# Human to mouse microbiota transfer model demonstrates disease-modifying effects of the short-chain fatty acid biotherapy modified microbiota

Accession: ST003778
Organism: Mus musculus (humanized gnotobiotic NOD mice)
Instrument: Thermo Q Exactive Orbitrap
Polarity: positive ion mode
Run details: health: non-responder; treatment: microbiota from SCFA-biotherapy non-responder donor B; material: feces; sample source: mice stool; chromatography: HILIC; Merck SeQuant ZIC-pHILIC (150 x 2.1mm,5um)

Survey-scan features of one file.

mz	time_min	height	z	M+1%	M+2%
210.113	9.16	4.0e6	-	-	-
239.139	9.16	3.8e6	-	-	-
208.083	9.16	3.3e6	-	-	-
203.103	9.16	3.1e6	-	-	-
369.166	9.16	2.8e6	-	-	-
400.159	9.16	2.5e6	-	-	-
264.123	9.16	2.4e6	-	-	-
369.141	9.16	1.7e6	-	-	-
293.187	9.16	1.6e6	-	-	-
168.102	9.16	1.5e6	-	-	-
338.122	9.18	3.4e6	-	-	-
253.155	9.18	2.5e6	-	-	-
220.109	9.18	2.2e6	-	-	-
320.113	9.18	1.7e6	-	-	-
263.103	9.18	1.3e6	-	-	-
348.165	9.18	1.3e6	-	-	-
371.182	9.18	1.2e6	-	-	-
151.116	9.19	1.6e6	-	-	-
364.155	9.19	1.5e6	-	-	-
410.156	9.19	1.2e6	-	-	-
181.099	9.19	1.2e6	-	-	-
159.077	9.21	2.4e6	-	-	-
180.119	9.21	2.2e6	-	-	-
359.198	9.21	1.9e6	-	-	-
176.129	9.21	1.3e6	-	-	-
423.176	9.21	1.2e6	-	-	-
286.108	9.22	4.5e6	-	-	-
208.118	9.24	4.4e6	-	-	-
99.044	9.24	3.3e6	-	-	-
351.155	9.24	3.1e6	-	-	-
146.060	9.24	2.5e6	-	-	-
284.126	9.25	4.7e6	1	16	-
349.140	9.25	3.1e6	-	-	-
173.081	9.25	2.5e6	-	-	-
257.150	9.25	2.2e6	-	-	-
352.159	9.25	1.5e6	-	-	-
380.156	9.25	1.4e6	-	-	-
453.193	9.25	1.2e6	-	-	-
166.050	9.25	1.2e6	-	-	-
365.172	9.25	1.2e6	-	-	-
338.172	9.27	3.1e6	-	-	-
203.092	9.27	2.5e6	-	-	-
382.150	9.27	1.7e6	-	-	-
425.191	9.27	1.3e6	-	-	-
394.161	9.27	1.3e6	-	-	-
336.192	9.28	3.4e6	-	-	-
215.092	9.28	3.3e6	-	-	-
467.251	9.28	2.0e6	-	-	-
215.112	9.28	1.6e6	-	-	-
374.237	9.28	1.5e6	-	-	-
232.061	9.28	1.3e6	-	-	-
216.070	9.30	4.4e6	-	-	-
409.173	9.30	3.3e6	-	-	-
424.182	9.30	2.7e6	-	-	-
213.087	9.30	2.3e6	-	-	-
293.150	9.30	2.3e6	-	-	-
218.093	9.30	2.0e6	-	-	-
354.118	9.30	1.6e6	-	-	-
253.093	9.31	5.0e6	-	-	-
172.109	9.31	4.3e6	-	-	-
243.107	9.31	1.9e6	-	-	-
327.127	9.31	1.8e6	-	-	-
212.129	9.31	1.8e6	-	-	-
385.173	9.31	1.4e6	-	-	-
357.165	9.31	1.4e6	-	-	-
302.160	9.31	1.3e6	-	-	-
303.135	9.31	1.3e6	-	-	-
286.142	9.33	3.7e6	-	-	-
269.149	9.33	2.7e6	-	-	-
354.203	9.33	2.6e6	-	-	-
334.129	9.33	2.4e6	-	-	-
366.214	9.33	1.6e6	-	-	-
232.088	9.33	1.3e6	-	-	-
187.108	9.34	2.3e6	-	-	-
293.111	9.34	2.3e6	-	-	-
276.159	9.34	2.1e6	-	-	-
406.209	9.34	1.9e6	-	-	-
218.082	9.34	1.6e6	-	-	-
305.150	9.34	1.4e6	-	-	-
208.064	9.36	6.0e6	-	-	-
412.161	9.36	2.4e6	-	-	-
175.108	9.36	2.3e6	-	-	-
404.155	9.36	1.8e6	-	-	-
318.182	9.36	1.5e6	-	-	-
140.071	9.36	1.4e6	-	-	-
252.124	9.37	4.6e6	-	-	-
275.076	9.37	2.7e6	-	-	-
397.163	9.37	1.4e6	-	-	-
282.120	9.39	4.9e6	-	-	-
111.044	9.39	4.1e6	-	-	-
252.108	9.39	3.1e6	-	-	-
347.158	9.39	1.6e6	-	-	-
245.139	9.39	1.2e6	-	-	-
278.089	9.40	4.6e6	-	-	-
158.118	9.40	2.1e6	-	-	-
227.128	9.40	2.0e6	-	-	-
364.187	9.40	1.4e6	-	-	-
267.121	9.42	2.0e6	-	-	-
209.118	9.42	1.7e6	-	-	-
315.105	9.42	1.4e6	-	-	-
411.178	9.42	1.3e6	-	-	-
334.093	9.43	5.4e6	-	-	-
313.090	9.43	2.6e6	-	-	-
321.158	9.43	1.4e6	-	-	-
241.155	9.45	2.9e6	-	-	-
169.050	9.45	1.7e6	-	-	-
427.171	9.45	1.4e6	-	-	-
113.035	9.45	1.3e6	-	-	-
187.072	9.46	4.7e6	-	-	-
186.113	9.46	2.3e6	-	-	-
309.096	9.46	1.6e6	-	-	-
126.066	9.46	1.3e6	-	-	-
377.170	9.46	1.3e6	-	-	-
288.125	9.48	4.1e6	-	-	-
147.121	9.48	2.4e6	-	-	-
418.171	9.48	1.6e6	-	-	-
233.092	9.48	1.5e6	-	-	-
363.154	9.48	1.3e6	-	-	-
152.071	9.50	4.4e6	-	-	-
450.160	9.50	3.8e6	-	-	-
225.124	9.50	3.4e6	-	-	-
332.134	9.50	3.4e6	-	-	-
224.104	9.50	3.1e6	-	-	-
278.103	9.50	2.7e6	-	-	-
310.150	9.50	2.1e6	-	-	-
233.113	9.50	2.1e6	-	-	-
225.087	9.50	1.6e6	-	-	-
383.146	9.50	1.5e6	-	-	-
364.138	9.50	1.3e6	-	-	-
259.112	9.51	3.6e6	-	-	-
352.139	9.51	2.5e6	-	-	-
245.150	9.51	2.2e6	-	-	-
397.197	9.51	1.2e6	-	-	-
326.160	9.53	2.8e6	-	-	-
396.192	9.53	2.7e6	-	-	-
394.163	9.53	2.4e6	-	-	-
268.155	9.54	1.6e6	-	-	-
455.117	9.54	1.2e6	-	-	-
162.113	9.54	1.2e6	-	-	-
112.039	9.56	3.0e6	-	-	-
244.082	9.56	2.4e6	-	-	-
386.144	9.56	2.3e6	-	-	-
241.071	9.56	1.4e6	-	-	-
213.124	9.57	5.6e6	-	-	-
264.110	9.57	4.4e6	-	-	-
246.145	9.57	2.6e6	-	-	-
364.160	9.57	2.1e6	-	-	-
481.303	9.57	2.0e6	-	-	-
292.166	9.57	1.9e6	-	-	-
359.266	9.57	1.7e6	-	-	-
388.184	9.57	1.6e6	-	-	-
247.154	9.57	1.3e6	-	-	-
374.207	9.59	1.5e6	-	-	-
385.140	9.59	1.4e6	-	-	-
201.107	9.59	1.2e6	-	-	-
459.199	9.59	1.2e6	-	-	-
201.088	9.60	3.0e6	-	-	-
210.124	9.60	1.6e6	-	-	-
342.133	9.60	1.4e6	-	-	-
211.071	9.60	1.2e6	-	-	-
212.104	9.62	2.6e6	-	-	-
320.197	9.62	2.3e6	-	-	-
166.050	9.62	2.0e6	-	-	-
370.164	9.62	1.6e6	-	-	-
309.145	9.63	4.7e6	-	-	-
345.166	9.63	2.2e6	-	-	-
278.065	9.63	1.3e6	-	-	-
241.082	9.65	1.5e6	-	-	-
437.191	9.65	1.2e6	-	-	-
294.181	9.66	5.9e6	1	17	-
362.182	9.66	3.4e6	-	-	-
235.108	9.66	2.3e6	-	-	-
266.114	9.66	2.2e6	-	-	-
355.187	9.66	1.8e6	-	-	-
100.039	9.66	1.6e6	-	-	-
238.083	9.68	5.2e6	-	-	-
247.109	9.68	5.0e6	-	-	-
264.145	9.68	3.4e6	-	-	-
205.119	9.68	2.6e6	-	-	-
310.114	9.68	1.4e6	-	-	-
354.155	9.68	1.2e6	-	-	-
385.172	9.68	1.2e6	-	-	-
238.071	9.69	2.5e6	-	-	-
205.071	9.69	1.3e6	-	-	-
172.061	9.69	1.2e6	-	-	-
442.158	9.69	1.2e6	-	-	-
436.184	9.71	3.3e6	-	-	-
416.155	9.71	3.0e6	-	-	-
330.214	9.71	1.4e6	-	-	-
348.193	9.71	1.2e6	-	-	-
263.114	9.71	1.2e6	-	-	-
344.183	9.72	2.3e6	-	-	-
231.098	9.72	1.3e6	-	-	-
212.140	9.72	1.2e6	-	-	-
371.145	9.74	2.4e6	-	-	-
341.134	9.74	1.9e6	-	-	-
299.160	9.75	1.9e6	-	-	-
235.072	9.75	1.7e6	-	-	-
251.140	9.75	1.4e6	-	-	-
249.086	9.75	1.4e6	-	-	-
